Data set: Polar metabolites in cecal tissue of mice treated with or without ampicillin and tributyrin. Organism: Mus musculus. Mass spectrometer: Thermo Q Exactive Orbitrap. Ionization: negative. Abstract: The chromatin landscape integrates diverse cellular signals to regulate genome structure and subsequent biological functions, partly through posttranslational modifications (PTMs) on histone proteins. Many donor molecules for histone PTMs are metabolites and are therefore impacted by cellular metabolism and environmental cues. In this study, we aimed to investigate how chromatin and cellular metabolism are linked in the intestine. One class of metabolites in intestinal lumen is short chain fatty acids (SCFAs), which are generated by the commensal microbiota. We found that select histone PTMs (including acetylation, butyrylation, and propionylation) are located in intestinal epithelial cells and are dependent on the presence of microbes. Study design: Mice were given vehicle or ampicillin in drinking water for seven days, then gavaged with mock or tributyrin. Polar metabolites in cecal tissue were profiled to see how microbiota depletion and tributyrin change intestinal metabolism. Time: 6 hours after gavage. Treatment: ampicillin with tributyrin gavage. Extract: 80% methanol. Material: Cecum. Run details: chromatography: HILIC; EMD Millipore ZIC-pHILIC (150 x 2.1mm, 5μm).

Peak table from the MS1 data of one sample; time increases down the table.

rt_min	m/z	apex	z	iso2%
10.25	71.014	5.5e5	-	-
10.25	189.046	1.2e5	-	-
10.25	60.977	7.6e4	-	-
10.28	220.018	6.7e4	-	-
10.31	288.084	2.5e5	-	-
10.31	89.079	1.3e5	-	-
10.31	89.047	1.1e5	-	-
10.31	114.024	6.3e4	-	-
10.32	499.219	1.4e5	2	-
10.34	89.052	5.7e5	-	-
10.34	115.021	2.6e5	-	-
10.34	292.140	2.1e5	-	-
10.34	249.079	1.1e5	-	-
10.34	202.108	8.5e4	-	-
10.34	215.129	6.8e4	-	-
10.37	72.993	4.6e5	-	-
10.37	199.072	1.3e5	-	-
10.37	151.061	1.2e5	-	-
10.37	279.233	6.3e4	-	-
10.40	256.086	3.1e5	-	-
10.40	78.959	2.4e5	-	-
10.40	296.059	6.9e4	-	-
10.41	637.142	3.3e5	1	7
10.44	297.055	3.3e5	-	-
10.44	61.008	8.8e4	-	-
10.44	421.131	5.7e4	-	-
10.44	152.996	5.6e4	-	-
10.44	444.181	1.4e5	1	-
10.44	662.238	1.2e5	1	8
10.44	566.186	9.0e4	1	6
10.44	473.130	6.1e4	-	-
10.47	89.052	3.6e5	-	-
10.47	390.081	7.3e4	-	-
10.47	492.186	4.7e5	1	5
10.47	633.295	3.3e5	2	-
10.47	669.168	2.2e5	1	10
10.47	644.225	9.0e4	1	8
10.47	537.160	6.8e4	1	10
10.50	243.062	3.1e5	-	-
10.50	399.083	3.0e5	-	-
10.50	420.128	2.6e5	-	-
10.50	88.998	2.5e5	-	-
10.50	135.031	1.1e5	-	-
10.50	443.108	4.0e5	1	4
10.50	450.085	1.4e5	1	-
10.50	469.208	1.2e5	1	-
10.50	550.155	7.1e4	1	-
10.53	109.041	5.5e5	-	-
10.53	145.052	5.2e5	-	-
10.53	110.036	2.9e5	-	-
10.53	92.026	2.3e5	-	-
10.53	65.014	2.3e5	-	-
10.53	65.998	2.2e5	-	-
10.53	131.036	1.9e5	-	-
10.53	122.036	1.7e5	-	-
10.53	91.031	1.7e5	-	-
10.53	100.041	1.7e5	-	-
10.53	125.001	1.6e5	-	-
10.53	134.036	1.6e5	-	-
10.53	82.030	1.5e5	-	-
10.53	118.041	1.5e5	-	-
10.53	157.052	1.3e5	-	-
10.53	373.054	1.3e5	-	-
10.53	147.068	1.1e5	-	-
10.53	99.020	1.0e5	-	-
10.53	105.046	9.3e4	-	-
10.53	186.078	9.2e4	-	-
10.53	60.977	6.8e4	-	-
10.53	191.002	6.5e4	-	-
10.53	175.063	6.4e4	-	-
10.53	153.054	6.1e4	-	-
10.53	225.034	6.1e4	-	-
10.54	523.144	5.7e4	1	-
10.56	128.035	3.4e5	-	-
10.56	132.057	3.3e5	-	-
10.56	177.077	1.3e5	-	-
10.56	159.068	1.2e5	-	-
10.56	95.025	1.2e5	-	-
10.56	321.091	1.1e5	-	-
10.56	303.233	8.2e4	-	-
10.56	189.004	6.9e4	-	-
10.56	153.030	6.3e4	-	-
10.57	643.238	2.6e5	1	5
10.59	351.071	4.6e5	1	-
10.59	217.035	2.1e5	-	-
10.59	209.030	2.0e5	-	-
10.59	237.062	1.0e5	-	-
10.59	294.993	7.1e4	-	-
10.59	88.988	7.1e4	-	-
10.62	94.981	4.9e5	-	-
10.62	251.060	1.7e5	-	-
10.63	467.193	7.6e4	1	-
10.66	165.040	9.8e4	-	-
10.66	250.039	8.2e4	-	-
10.69	59.014	4.0e5	-	-
10.69	152.023	1.8e5	-	-
10.69	222.098	7.6e4	-	-
10.69	565.121	2.9e5	1	6
10.72	217.083	2.0e5	1	-
10.72	351.060	7.3e4	-	-
